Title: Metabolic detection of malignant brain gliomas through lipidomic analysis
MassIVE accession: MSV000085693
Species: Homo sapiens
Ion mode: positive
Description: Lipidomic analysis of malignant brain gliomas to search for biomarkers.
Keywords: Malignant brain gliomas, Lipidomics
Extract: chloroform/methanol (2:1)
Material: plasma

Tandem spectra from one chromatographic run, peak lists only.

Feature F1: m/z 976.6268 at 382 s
184.073, 100%;
918.575, 25%;
86.097, 19%;
125.000, 10%;
919.578, 9%;
198.089, 4%

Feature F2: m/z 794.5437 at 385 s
184.073, 100%;
794.545, 22%;
86.097, 22%;
125.000, 9%;
60.082, 4%

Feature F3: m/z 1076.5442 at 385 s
184.073, 100%;
1076.547, 31%;
86.097, 23%;
125.000, 16%;
185.077, 4%

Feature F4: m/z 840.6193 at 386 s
184.073, 100%;
86.097, 17%;
782.569, 11%;
125.000, 9%

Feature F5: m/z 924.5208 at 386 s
184.073, 100%;
86.097, 20%;
125.000, 12%;
924.525, 12%;
185.077, 7%

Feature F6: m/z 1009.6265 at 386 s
184.073, 100%;
86.097, 22%;
125.000, 14%;
1009.625, 4%

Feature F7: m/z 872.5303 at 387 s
184.073, 100%;
86.097, 22%;
872.534, 13%;
146.982, 10%;
804.550, 10%;
125.000, 10%

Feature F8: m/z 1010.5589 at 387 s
184.073, 100%;
86.097, 19%;
125.000, 12%;
1010.570, 8%;
185.077, 5%

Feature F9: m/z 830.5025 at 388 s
184.073, 100%;
86.097, 19%;
125.000, 11%;
185.077, 10%

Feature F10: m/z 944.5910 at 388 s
184.073, 100%;
86.097, 23%;
944.583, 14%;
125.000, 12%;
146.982, 6%;
185.077, 4%

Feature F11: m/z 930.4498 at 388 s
184.073, 100%;
86.097, 21%;
125.000, 12%;
930.445, 8%;
185.077, 6%

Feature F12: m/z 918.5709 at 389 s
184.073, 100%;
918.574, 20%;
86.097, 18%;
125.000, 12%
